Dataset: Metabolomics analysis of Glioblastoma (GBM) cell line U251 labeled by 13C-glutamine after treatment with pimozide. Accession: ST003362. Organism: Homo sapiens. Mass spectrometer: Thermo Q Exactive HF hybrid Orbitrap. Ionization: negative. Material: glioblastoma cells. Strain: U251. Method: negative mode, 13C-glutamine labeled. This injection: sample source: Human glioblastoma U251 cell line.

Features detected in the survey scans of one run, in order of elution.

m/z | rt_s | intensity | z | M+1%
199.072 | 372 | 1.4e5 | - | -
267.016 | 372 | 3.2e5 | - | -
234.850 | 372 | 2.2e5 | - | -
236.988 | 372 | 1.9e5 | - | -
303.966 | 372 | 1.7e5 | - | -
125.873 | 372 | 1.7e5 | - | -
171.832 | 372 | 3.6e5 | - | -
239.044 | 372 | 3.0e5 | - | -
225.989 | 372 | 3.0e5 | - | -
193.026 | 372 | 2.5e5 | - | -
302.993 | 372 | 1.6e5 | - | -
127.870 | 372 | 1.3e5 | - | -
173.057 | 373 | 3.1e5 | - | -
232.853 | 373 | 2.9e5 | - | -
184.020 | 373 | 2.9e5 | - | -
431.169 | 373 | 1.4e5 | - | -
167.011 | 373 | 1.3e5 | - | -
344.994 | 373 | 1.2e5 | - | -
144.030 | 373 | 2.6e5 | - | -
177.837 | 373 | 1.7e5 | - | -
356.993 | 373 | 1.5e5 | - | -
354.998 | 373 | 1.4e5 | - | -
329.856 | 373 | 1.1e5 | - | -
168.991 | 373 | 2.6e5 | - | -
168.833 | 373 | 1.8e5 | - | -
169.834 | 374 | 5.8e5 | - | -
167.836 | 374 | 4.6e5 | - | -
567.916 | 374 | 1.7e5 | - | -
187.043 | 375 | 1.3e5 | - | -
158.046 | 375 | 1.4e5 | - | -
306.076 | 375 | 1.1e5 | - | -
235.072 | 375 | 1.6e5 | - | -
157.077 | 376 | 1.7e5 | - | -
215.994 | 376 | 1.1e5 | - | -
255.054 | 377 | 2.3e5 | - | -
613.145 | 377 | 2.0e5 | - | -
70.946 | 377 | 2.4e5 | - | -
71.014 | 377 | 1.1e5 | - | -
260.815 | 377 | 3.9e5 | - | -
358.145 | 377 | 1.5e5 | - | -
